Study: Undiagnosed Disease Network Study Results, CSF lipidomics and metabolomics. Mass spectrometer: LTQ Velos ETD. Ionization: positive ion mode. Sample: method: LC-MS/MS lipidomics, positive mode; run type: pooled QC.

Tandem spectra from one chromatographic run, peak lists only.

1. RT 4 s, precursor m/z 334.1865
95.1277 ... 7
97.0189 ... 35
99.0747 ... 21
101.1350 ... 32
109.0444 ... 13
111.1191 ... 15
112.9835 ... 23
114.9919 ... 28
123.0606 ... 9
125.1124 ... 6
127.0881 ... 7
131.0421 ... 12
139.1414 ... 6
148.9716 ... 25
153.0230 ... 6
155.1783 ... 7
157.1490 ... 16
167.2043 ... 15
169.0769 ... 21
170.9908 ... 40
204.1754 ... 8
241.2164 ... 5
257.1382 ... 10
267.3037 ... 8
274.2128 ... 7
299.2297 ... 20
316.2130 ... 24
317.1051 ... 100

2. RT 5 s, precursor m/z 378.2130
97.0647 ... 91
99.0441 ... 100
100.9496 ... 32
101.0601 ... 71
123.0816 ... 41
125.0598 ... 55
141.0916 ... 78
212.1428 ... 43
269.8867 ... 48
354.9189 ... 50
360.1127 ... 100
360.2138 ... 53

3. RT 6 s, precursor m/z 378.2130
83.0628 ... 6
98.9594 ... 32
101.1056 ... 8
111.0266 ... 11
113.1519 ... 19
115.0118 ... 8
155.0860 ... 9
157.1377 ... 13
183.1524 ... 5
223.2099 ... 8
248.1728 ... 18
274.2600 ... 6
278.3427 ... 5
289.2011 ... 6
290.2981 ... 7
293.0735 ... 8
304.0518 ... 9
315.1633 ... 11
318.2402 ... 5
319.2968 ... 7
320.0259 ... 8
325.3010 ... 8
332.2639 ... 5
333.2798 ... 21
336.3647 ... 13
343.2828 ... 25
360.2122 ... 100
361.2186 ... 63

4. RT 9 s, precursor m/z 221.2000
109.1334 ... 4
121.1267 ... 8
125.1005 ... 8
133.1283 ... 4
147.1901 ... 6
159.2008 ... 4
161.1759 ... 18
163.1358 ... 22
177.0468 ... 10
179.1677 ... 19
203.1741 ... 100
204.2536 ... 8

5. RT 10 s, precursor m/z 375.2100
170.0698 ... 6
203.2353 ... 8
217.2291 ... 6
221.1788 ... 8
227.1017 ... 9
255.0633 ... 10
257.1708 ... 6
271.1688 ... 9
287.0702 ... 12
291.1748 ... 11
293.0355 ... 6
298.2317 ... 9
299.2241 ... 6
301.1544 ... 14
313.2837 ... 12
314.9784 ... 21
316.0444 ... 6
317.2186 ... 17
319.1080 ... 48
327.2686 ... 9
329.2656 ... 12
331.1343 ... 15
333.2541 ... 7
339.2469 ... 11
340.1976 ... 16
357.1714 ... 100
358.1877 ... 56
359.1218 ... 7

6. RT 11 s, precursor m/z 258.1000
212.0772 ... 4
213.1829 ... 11
223.1806 ... 12
240.1262 ... 23
241.1584 ... 100

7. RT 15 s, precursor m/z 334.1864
97.0899 ... 39
99.1219 ... 17
101.0775 ... 39
109.1396 ... 26
111.1278 ... 17
113.1466 ... 25
115.1014 ... 25
123.1574 ... 23
125.1260 ... 6
131.1752 ... 8
141.0931 ... 11
149.0431 ... 20
155.1231 ... 12
157.0219 ... 15
167.0755 ... 23
169.1027 ... 35
171.1582 ... 38
187.1512 ... 8
204.1044 ... 11
225.2325 ... 8
243.2809 ... 6
257.1834 ... 15
271.1240 ... 9
274.2452 ... 8
289.2090 ... 8
299.1956 ... 16
316.1030 ... 31
317.1899 ... 100

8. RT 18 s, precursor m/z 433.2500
99.0720 ... 12
137.1467 ... 10
141.1214 ... 19
209.0567 ... 11
211.1411 ... 11
275.1983 ... 14
285.1288 ... 11
289.3084 ... 25
301.1165 ... 12
307.2880 ... 15
313.1870 ... 10
319.0638 ... 14
321.0420 ... 68
323.1032 ... 30
329.1380 ... 12
333.1996 ... 13
335.2596 ... 11
345.2740 ... 19
358.3486 ... 11
359.3513 ... 11
371.3310 ... 10
373.1153 ... 38
375.2414 ... 27
388.9528 ... 22
397.1965 ... 16
398.2957 ... 24
415.2897 ... 100
416.3077 ... 99

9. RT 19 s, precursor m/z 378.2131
97.0647 ... 100
99.0434 ... 76
107.8587 ... 26
109.0651 ... 30
115.0752 ... 56
137.1384 ... 29
141.0906 ... 56
142.0995 ... 34
157.9675 ... 31
181.8872 ... 30
332.7166 ... 36
360.1157 ... 53
360.2226 ... 38
367.4454 ... 31

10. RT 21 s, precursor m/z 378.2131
83.1026 ... 9
95.1302 ... 9
97.1006 ... 23
99.0727 ... 30
101.0852 ... 9
109.1024 ... 9
111.0946 ... 16
113.1197 ... 28
123.0927 ... 16
141.1665 ... 21
157.1535 ... 27
162.0516 ... 9
196.8493 ... 10
215.0669 ... 11
247.2083 ... 13
248.3147 ... 20
249.8852 ... 11
290.3294 ... 21
315.2015 ... 13
318.2739 ... 22
332.3660 ... 13
334.2012 ... 17
336.3353 ... 9
342.2523 ... 11
343.1916 ... 35
360.2169 ... 74
361.2204 ... 100
369.4190 ... 13

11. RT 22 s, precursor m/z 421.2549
123.0800 ... 100
135.8420 ... 35
141.8567 ... 39
156.1433 ... 49
304.9915 ... 39
333.2435 ... 58
361.1653 ... 58
361.2062 ... 49
363.1721 ... 56
403.2011 ... 63
403.2743 ... 37

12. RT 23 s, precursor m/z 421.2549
123.1181 ... 11
171.1235 ... 5
223.1496 ... 6
233.1432 ... 8
235.2852 ... 7
249.2272 ... 7
251.2032 ... 8
263.0876 ... 6
267.1286 ... 7
277.1225 ... 7
291.1741 ... 7
303.2543 ... 6
305.2050 ... 5
317.2863 ... 5
321.2686 ... 8
333.2099 ... 12
347.3074 ... 6
359.3574 ... 10
361.1903 ... 29
363.2378 ... 23
375.3357 ... 11
377.3426 ... 7
379.2481 ... 5
385.3000 ... 14
386.2962 ... 9
389.3063 ... 5
403.1915 ... 100
404.2716 ... 14

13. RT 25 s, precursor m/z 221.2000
121.1297 ... 6
123.1361 ... 6
133.0618 ... 7
149.1475 ... 6
151.1222 ... 6
161.1562 ... 22
163.1867 ... 26
175.1378 ... 44
177.2243 ... 5
179.2000 ... 22
185.0130 ... 5
193.0942 ... 18
203.0680 ... 100
203.9645 ... 4

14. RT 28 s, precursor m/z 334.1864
97.0543 ... 40
99.1234 ... 18
101.0632 ... 42
111.1356 ... 13
113.0842 ... 32
115.0651 ... 22
131.0893 ... 11
139.0796 ... 4
141.1427 ... 15
149.1096 ... 15
155.1221 ... 8
157.0742 ... 16
167.1357 ... 15
169.1326 ... 33
171.1061 ... 34
193.1160 ... 5
204.2499 ... 7
243.1145 ... 8
248.9560 ... 5
257.1629 ... 20
259.2361 ... 4
267.3216 ... 10
271.1909 ... 9
274.0933 ... 6
276.1743 ... 5
299.1376 ... 18
316.1624 ... 32
317.1484 ... 100

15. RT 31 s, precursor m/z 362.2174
97.0885 ... 10
99.0537 ... 12
101.0815 ... 5
111.0931 ... 7
113.0087 ... 17
115.0657 ... 5
139.1412 ... 6
157.1496 ... 9
277.2357 ... 6
285.2030 ... 5
298.9266 ... 5
302.0342 ... 6
303.0577 ... 5
317.2393 ... 4
327.2157 ... 16
344.2625 ... 23
345.1236 ... 100

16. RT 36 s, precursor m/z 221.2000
97.0475 ... 4
111.1218 ... 9
121.1568 ... 4
125.0559 ... 6
133.1200 ... 5
159.1908 ... 4
178.2290 ... 4
179.2075 ... 18
193.1806 ... 17
203.1053 ... 100
204.1004 ... 5

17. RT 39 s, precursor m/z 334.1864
97.0556 ... 41
99.1283 ... 18
101.0116 ... 41
109.1212 ... 22
111.1394 ... 16
113.1388 ... 29
115.0611 ... 26
127.1461 ... 6
131.1228 ... 10
137.0111 ... 5
139.1272 ... 7
141.1380 ... 11
149.0638 ... 19
155.1370 ... 11
157.1117 ... 16
167.0746 ... 18
169.0882 ... 24
171.1556 ... 37
183.0957 ... 7
187.1390 ... 9
189.0595 ... 7
247.2014 ... 5
257.1357 ... 11
271.1357 ... 7
298.3046 ... 7
299.1713 ... 21
316.2036 ... 28
317.1199 ... 100

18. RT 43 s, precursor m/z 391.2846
99.0712 ... 9
111.0881 ... 6
113.1055 ... 38
123.0465 ... 15
148.9820 ... 35
150.0995 ... 21
157.0955 ... 17
167.0922 ... 14
229.1948 ... 11
260.3141 ... 9
277.1035 ... 7
279.1576 ... 9
280.1838 ... 23
294.9951 ... 7
307.0597 ... 11
315.1838 ... 11
324.7555 ... 7
329.1466 ... 9
330.3351 ... 7
332.2186 ... 15
333.2094 ... 11
334.1465 ... 24
341.1656 ... 15
346.9336 ... 10
356.2994 ... 18
357.2600 ... 29
374.1568 ... 86
375.1520 ... 100

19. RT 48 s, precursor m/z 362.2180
97.1135 ... 9
99.0339 ... 12
101.0897 ... 7
111.1180 ... 5
113.1021 ... 8
115.0905 ... 5
157.1274 ... 15
299.2229 ... 5
302.2653 ... 9
303.0409 ... 8
316.9844 ... 5
327.1878 ... 16
344.3635 ... 23
345.1833 ... 100
346.3626 ... 9
362.2191 ... 18

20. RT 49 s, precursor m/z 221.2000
113.0719 ... 8
125.1596 ... 8
151.1216 ... 4
161.1502 ... 25
163.1717 ... 20
165.1752 ... 5
175.1812 ... 31
177.2305 ... 6
179.2312 ... 19
203.1842 ... 100
204.2168 ... 9

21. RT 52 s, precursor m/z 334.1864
99.1131 ... 27
101.1169 ... 43
111.0830 ... 22
113.1136 ... 32
115.0363 ... 27
123.1205 ... 20
125.1368 ... 9
127.0669 ... 6
130.9981 ... 10
141.1768 ... 11
149.0931 ... 28
155.0994 ... 14
157.0945 ... 23
167.1687 ... 23
169.1352 ... 35
171.0806 ... 45
187.1952 ... 12
204.1196 ... 10
211.1842 ... 7
229.2657 ... 7
243.1265 ... 9
257.1607 ... 10
267.2357 ... 11
271.2644 ... 12
274.2235 ... 8
299.2384 ... 23
316.2594 ... 34
317.1482 ... 100

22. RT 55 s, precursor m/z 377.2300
123.1047 ... 5
137.1130 ... 5
169.1269 ... 6
181.0172 ... 8
191.0980 ... 5
206.9991 ... 5
209.1513 ... 7
243.1395 ... 6
263.1476 ... 10
275.1825 ... 5
277.2207 ... 6
279.0595 ... 8
289.1810 ... 21
301.1383 ... 5
303.1018 ... 5
313.1953 ... 7
315.1173 ... 6
317.1693 ... 31
318.1382 ... 6
319.0972 ... 13
331.2197 ... 13
332.9587 ... 12
334.1119 ... 5
341.3104 ... 14
342.2811 ... 7
349.3953 ... 8
359.1677 ... 100
360.1823 ... 25

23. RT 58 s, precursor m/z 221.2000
97.1100 ... 5
111.0470 ... 8
125.0928 ... 5
151.1815 ... 5
159.1827 ... 5
161.1601 ... 11
163.1947 ... 14
165.0413 ... 7
179.1090 ... 18
193.1595 ... 17
203.0926 ... 100
204.1584 ... 4

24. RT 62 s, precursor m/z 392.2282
113.1259 ... 20
123.1588 ... 12
137.0523 ... 5
149.1062 ... 15
150.0744 ... 15
157.1637 ... 14
167.1533 ... 10
169.1268 ... 8
229.1535 ... 7
261.1953 ... 10
271.2753 ... 9
280.2473 ... 27
303.2444 ... 7
304.1953 ... 7
305.2050 ... 5
329.1931 ... 11
330.1844 ... 6
332.1844 ... 9
333.2535 ... 8
334.1258 ... 20
341.2857 ... 7
347.2913 ... 7
348.4004 ... 6
351.3567 ... 10
356.2839 ... 13
357.2033 ... 38
374.3099 ... 68
375.1639 ... 100

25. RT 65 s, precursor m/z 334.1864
95.0733 ... 8
97.1267 ... 23
99.0175 ... 20
101.1006 ... 37
109.0768 ... 24
111.1088 ... 13
113.1368 ... 20
115.1204 ... 33
123.0765 ... 20
127.1271 ... 8
131.0917 ... 12
139.1618 ... 10
141.1320 ... 13
149.1372 ... 19
151.0252 ... 7
155.1765 ... 13
157.0311 ... 19
167.0918 ... 26
169.1191 ... 25
171.1803 ... 31
173.1596 ... 9
187.1412 ... 7
204.2455 ... 15
257.1510 ... 12
274.2575 ... 6
299.2278 ... 19
316.3191 ... 29
317.1730 ... 100

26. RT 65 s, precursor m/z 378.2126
97.0648 ... 100
99.0435 ... 91
109.0640 ... 37
123.0804 ... 56
127.8732 ... 32
165.9461 ... 34
238.1648 ... 47
357.4183 ... 37
360.1132 ... 65
360.1771 ... 43

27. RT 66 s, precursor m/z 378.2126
83.0995 ... 6
97.1186 ... 14
99.0793 ... 23
101.1230 ... 11
115.0910 ... 5
123.1060 ... 10
141.0492 ... 7
155.1270 ... 5
157.0894 ... 10
183.0742 ... 4
195.1273 ... 4
205.2252 ... 3
221.2005 ... 3
235.0789 ... 3
248.0457 ... 8
291.2792 ... 5
296.3073 ... 4
315.3671 ... 9
318.1110 ... 8
319.0959 ... 3
320.7211 ... 4
332.3785 ... 4
334.1737 ... 3
343.1093 ... 10
350.2974 ... 5
360.2161 ... 55
361.2480 ... 52
378.2134 ... 100

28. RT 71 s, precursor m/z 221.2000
111.1084 ... 8
113.0784 ... 11
133.1230 ... 9
137.1158 ... 11
143.1461 ... 7
147.1110 ... 7
159.1791 ... 11
161.2034 ... 16
162.1368 ... 5
163.2045 ... 24
165.1493 ... 12
175.1912 ... 19
177.0952 ... 5
179.1835 ... 24
181.2133 ... 5
185.0666 ... 10
189.1211 ... 5
193.2129 ... 12
203.2012 ... 100
204.2125 ... 14
206.1971 ... 4

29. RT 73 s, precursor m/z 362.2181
99.0424 ... 13
101.1157 ... 8
111.0741 ... 7
113.0725 ... 11
115.0596 ... 5
123.1459 ... 6
139.1148 ... 5
141.1838 ... 6
157.1367 ... 8
285.2502 ... 6
300.9613 ... 6
302.2129 ... 8
303.1361 ... 5
317.3539 ... 6
327.1289 ... 21
344.1958 ... 25
345.2308 ... 100

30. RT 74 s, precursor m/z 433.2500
141.1402 ... 11
185.1451 ... 11
194.7707 ... 9
209.1987 ... 9
211.0078 ... 11
218.9629 ... 8
221.1285 ... 7
253.1324 ... 9
285.0512 ... 11
289.2472 ... 18
291.1604 ... 8
313.2803 ... 8
319.1582 ... 8
320.9657 ... 40
323.0048 ... 30
335.1810 ... 11
345.2849 ... 13
358.7668 ... 14
371.0951 ... 7
373.2190 ... 34
374.1943 ... 7
375.2388 ... 25
387.2760 ... 13
389.1474 ... 18
397.3029 ... 16
398.2912 ... 17
415.2119 ... 100
416.2927 ... 54

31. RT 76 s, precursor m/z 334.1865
97.0524 ... 40
99.0449 ... 18
101.0901 ... 40
109.1189 ... 28
111.1234 ... 16
113.1486 ... 28
115.1261 ... 24
123.1550 ... 21
125.0908 ... 8
131.0876 ... 10
141.1810 ... 14
149.0994 ... 19
155.1096 ... 12
157.0574 ... 13
167.1200 ... 21
169.1487 ... 28
171.1781 ... 38
183.1444 ... 6
199.1760 ... 7
204.1447 ... 12
225.2008 ... 7
271.1686 ... 8
274.2108 ... 9
275.0840 ... 7
298.3473 ... 6
299.1105 ... 25
316.2137 ... 25
317.2386 ... 100

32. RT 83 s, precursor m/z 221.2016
125.1595 ... 6
133.1594 ... 5
143.1353 ... 4
149.1045 ... 6
151.1810 ... 9
161.2111 ... 15
163.2138 ... 6
165.1417 ... 16
175.1806 ... 37
179.1340 ... 15
189.2186 ... 4
203.1514 ... 100
204.2475 ... 4

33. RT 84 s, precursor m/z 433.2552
127.0757 ... 8
197.1098 ... 8
208.9995 ... 10
211.0742 ... 12
213.1284 ... 7
229.1879 ... 7
241.1020 ... 16
275.2393 ... 17
289.1830 ... 18
303.1845 ... 11
305.1646 ... 7
313.1666 ... 15
319.1082 ... 8
321.0188 ... 38
322.9073 ... 21
334.9615 ... 8
337.1691 ... 8
345.1435 ... 20
357.3385 ... 7
359.2947 ... 8
373.1092 ... 35
375.1077 ... 10
387.1973 ... 12
389.2111 ... 15
397.2823 ... 23
398.2806 ... 9
415.1629 ... 100
416.2405 ... 73

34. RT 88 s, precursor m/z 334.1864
97.0413 ... 55
99.0518 ... 21
101.0972 ... 42
109.0474 ... 24
111.0946 ... 21
113.0199 ... 33
115.0329 ... 34
123.0502 ... 22
125.1053 ... 11
131.1058 ... 11
139.0641 ... 8
141.1352 ... 15
149.0098 ... 30
155.1313 ... 11
157.1078 ... 21
167.1583 ... 19
169.1030 ... 24
171.1611 ... 32
187.1099 ... 8
215.1482 ... 7
229.1604 ... 9
257.2521 ... 8
267.2444 ... 7
271.3153 ... 8
274.2365 ... 10
299.0788 ... 38
316.2419 ... 29
317.1295 ... 100

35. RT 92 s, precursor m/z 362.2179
97.0757 ... 11
99.0270 ... 14
101.1278 ... 7
113.0404 ... 9
115.1129 ... 5
123.1084 ... 5
157.0812 ... 8
232.1986 ... 4
299.1530 ... 5
302.2278 ... 5
303.0317 ... 4
317.0634 ... 4
327.1291 ... 21
343.9455 ... 14
345.1859 ... 100

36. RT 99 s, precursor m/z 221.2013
107.0447 ... 4
113.1395 ... 7
125.1373 ... 6
137.1812 ... 4
161.2063 ... 13
163.1579 ... 17
165.0939 ... 6
175.1828 ... 24
177.1140 ... 10
179.1808 ... 17
193.1555 ... 21
203.0741 ... 100
204.1687 ... 4

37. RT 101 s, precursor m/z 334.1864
99.1051 ... 19
101.0663 ... 36
113.0857 ... 34
115.0809 ... 30
123.0818 ... 16
125.1195 ... 6
127.1560 ... 5
131.0876 ... 7
137.1065 ... 5
139.1680 ... 9
141.1588 ... 11
149.0224 ... 21
153.0310 ... 4
155.1080 ... 7
157.0499 ... 20
167.1602 ... 21
169.0620 ... 34
171.0950 ... 40
183.2076 ... 5
199.0424 ... 5
243.2487 ... 6
257.0799 ... 12
267.2245 ... 5
271.1352 ... 11
299.0778 ... 34
316.3395 ... 37
317.1490 ... 100
334.1882 ... 33

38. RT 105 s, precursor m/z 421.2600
121.0995 ... 7
179.0713 ... 6
189.0753 ... 4
209.2327 ... 4
249.1575 ... 6
267.2582 ... 5
275.1671 ... 6
287.2589 ... 5
291.2278 ... 6
293.1324 ... 5
297.1833 ... 4
307.0354 ... 7
317.1756 ... 6
321.1733 ... 12
322.3256 ... 4
333.2404 ... 19
335.1399 ... 4
347.2538 ... 6
359.2326 ... 13
361.1939 ... 33
363.2236 ... 23
375.3087 ... 19
377.2135 ... 15
379.1393 ... 4
385.2586 ... 16
386.2509 ... 9
403.2049 ... 100
404.2085 ... 26

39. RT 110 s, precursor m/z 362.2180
97.0905 ... 7
99.0660 ... 8
101.0803 ... 8
113.1159 ... 12
115.0215 ... 4
123.1600 ... 5
139.0816 ... 4
157.1597 ... 6
215.1237 ... 5
232.0789 ... 4
255.1496 ... 4
285.0015 ... 8
302.2723 ... 6
303.1693 ... 4
305.1510 ... 5
327.2408 ... 19
345.1817 ... 100
346.2162 ... 4

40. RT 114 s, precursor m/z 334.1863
95.0997 ... 6
99.0961 ... 18
109.0748 ... 20
111.1245 ... 18
113.1082 ... 21
115.1385 ... 25
123.1068 ... 18
131.0177 ... 15
139.1465 ... 5
141.1364 ... 12
149.0591 ... 12
153.1321 ... 6
155.1523 ... 10
167.1060 ... 17
169.0824 ... 23
171.0765 ... 43
173.1372 ... 5
195.1883 ... 5
204.1694 ... 7
243.1553 ... 11
249.0123 ... 5
257.1579 ... 11
267.2538 ... 7
271.1237 ... 6
274.2184 ... 7
299.2028 ... 23
316.3078 ... 29
317.1574 ... 100

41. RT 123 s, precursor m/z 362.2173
99.0651 ... 13
113.1044 ... 8
115.1462 ... 7
123.1461 ... 10
138.9405 ... 5
157.1629 ... 10
181.1846 ... 5
201.2224 ... 4
232.1873 ... 6
271.2982 ... 5
281.1638 ... 4
285.1898 ... 8
299.2132 ... 11
302.3419 ... 9
303.1477 ... 6
305.0808 ... 5
326.3586 ... 6
327.1678 ... 23
344.2152 ... 28
345.1699 ... 100

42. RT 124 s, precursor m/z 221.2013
125.1647 ... 5
133.0786 ... 12
159.0784 ... 5
161.0613 ... 15
163.2010 ... 16
175.2135 ... 21
177.0865 ... 13
179.1742 ... 15
193.1591 ... 13
203.1198 ... 100
204.1649 ... 6

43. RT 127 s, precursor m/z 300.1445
237.2781 ... 5
240.2555 ... 10
241.1019 ... 5
254.2327 ... 12
255.1840 ... 8
257.1483 ... 5
258.1866 ... 6
264.1552 ... 8
265.0839 ... 6
282.2262 ... 39
283.1384 ... 100

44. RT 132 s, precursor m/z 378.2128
97.0979 ... 9
99.1309 ... 13
111.1475 ... 5
115.0789 ... 10
123.1077 ... 9
141.1174 ... 5
155.1506 ... 6
156.9873 ... 8
203.1514 ... 7
225.1747 ... 4
243.0990 ... 6
248.1999 ... 6
258.9903 ... 7
272.9409 ... 6
273.8553 ... 7
278.2908 ... 5
280.3464 ... 9
281.0478 ... 5
290.3013 ... 5
315.2509 ... 6
318.1272 ... 11
320.1900 ... 9
332.1232 ... 9
334.2621 ... 5
342.0137 ... 11
343.1351 ... 29
360.0844 ... 77
361.1097 ... 100

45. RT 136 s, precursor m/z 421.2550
137.1138 ... 5
209.1397 ... 6
210.1720 ... 32
212.0691 ... 19
213.0974 ... 8
226.1695 ... 9
277.1859 ... 4
301.1373 ... 8
303.2349 ... 4
321.2315 ... 5
323.0208 ... 8
359.4331 ... 5
361.2146 ... 12
363.2647 ... 13
365.1104 ... 7
375.3567 ... 7
377.2610 ... 5
378.2268 ... 5
385.1767 ... 15
386.1991 ... 8
389.1346 ... 18
393.2363 ... 6
402.1382 ... 5
403.2416 ... 100
404.1909 ... 28
412.0521 ... 47
412.8546 ... 39
415.0149 ... 19

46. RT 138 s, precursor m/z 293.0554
197.0553 ... 36
215.0567 ... 94
243.0159 ... 14
261.0263 ... 100
275.0081 ... 61

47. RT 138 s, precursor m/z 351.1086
137.0618 ... 8
162.1115 ... 8
163.1170 ... 39
164.1233 ... 36
166.1162 ... 5
171.1206 ... 42
191.0896 ... 28
192.0960 ... 100
193.1021 ... 52
194.1066 ... 9
210.1290 ... 46
211.1348 ... 26
234.8078 ... 5
258.9682 ... 6
259.1292 ... 6
280.9698 ... 5
303.3088 ... 9
304.3133 ... 17
317.9733 ... 5

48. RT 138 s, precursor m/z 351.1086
163.1852 ... 13
164.0974 ... 4
171.1643 ... 8
192.1719 ... 5
193.2060 ... 5
210.0625 ... 100
211.0990 ... 58
218.2405 ... 8
219.2149 ... 5
231.2535 ... 5
255.2415 ... 5
291.1687 ... 10
293.1252 ... 11
304.3428 ... 28
305.2776 ... 10
308.2974 ... 8
315.3244 ... 7
318.2506 ... 6
319.1419 ... 11
331.3463 ... 26
332.3354 ... 61
333.2159 ... 59
334.1172 ... 8

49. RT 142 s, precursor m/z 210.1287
106.0862 ... 5
149.0791 ... 6
150.0854 ... 18
151.0916 ... 8
191.0898 ... 28
192.0960 ... 100
193.1022 ... 46

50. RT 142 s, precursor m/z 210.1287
191.1072 ... 24
192.0823 ... 100
193.0996 ... 49

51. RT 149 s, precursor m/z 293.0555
197.0436 ... 38
215.0196 ... 100
243.0148 ... 15
261.0027 ... 98
275.0294 ... 65
